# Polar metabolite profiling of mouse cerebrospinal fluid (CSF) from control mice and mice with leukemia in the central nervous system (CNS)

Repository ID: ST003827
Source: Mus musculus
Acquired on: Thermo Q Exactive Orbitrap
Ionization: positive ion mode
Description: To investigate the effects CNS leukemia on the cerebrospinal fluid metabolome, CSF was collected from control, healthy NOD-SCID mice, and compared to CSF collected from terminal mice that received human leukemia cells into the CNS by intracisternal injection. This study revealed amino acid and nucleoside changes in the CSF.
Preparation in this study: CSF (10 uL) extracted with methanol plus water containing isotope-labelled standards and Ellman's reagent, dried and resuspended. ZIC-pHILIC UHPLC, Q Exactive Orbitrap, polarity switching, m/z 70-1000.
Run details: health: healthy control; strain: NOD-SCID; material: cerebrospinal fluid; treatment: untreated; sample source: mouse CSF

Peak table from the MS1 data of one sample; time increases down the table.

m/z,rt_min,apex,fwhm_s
271.092,7.20,1.3e6,17
308.144,7.20,1.2e6,6
147.076,7.20,1.2e6,8
286.103,7.20,1.1e6,8
436.144,7.20,1.1e6,13
242.113,7.20,1.0e6,13
257.112,7.20,9.7e5,19
186.039,7.20,9.1e5,21
262.175,7.20,8.4e5,6
228.086,7.20,6.4e5,49
444.031,7.20,6.2e5,10
270.108,7.20,5.2e5,17
350.097,7.20,5.0e5,10
414.102,7.20,3.6e5,14
175.079,7.20,3.3e5,17
357.128,7.20,2.8e5,10
121.039,7.22,2.7e6,8
230.065,7.22,2.6e6,11
149.071,7.22,2.6e6,19
387.102,7.22,2.6e6,14
242.065,7.22,2.5e6,11
192.050,7.22,2.4e6,10
266.086,7.22,2.1e6,14
289.102,7.22,2.1e6,11
335.107,7.22,2.1e6,6
347.107,7.22,2.0e6,10
259.092,7.22,1.9e6,13
143.045,7.22,1.9e6,6
178.107,7.22,1.8e6,10
331.113,7.22,1.7e6,13
195.076,7.22,1.6e6,11
264.071,7.22,1.6e6,8
359.107,7.22,1.5e6,14
109.040,7.22,1.5e6,13
367.004,7.22,1.4e6,11
361.123,7.22,1.4e6,10
261.144,7.22,1.3e6,8
377.118,7.22,1.3e6,11
303.070,7.22,1.3e6,11
176.037,7.22,1.2e6,6
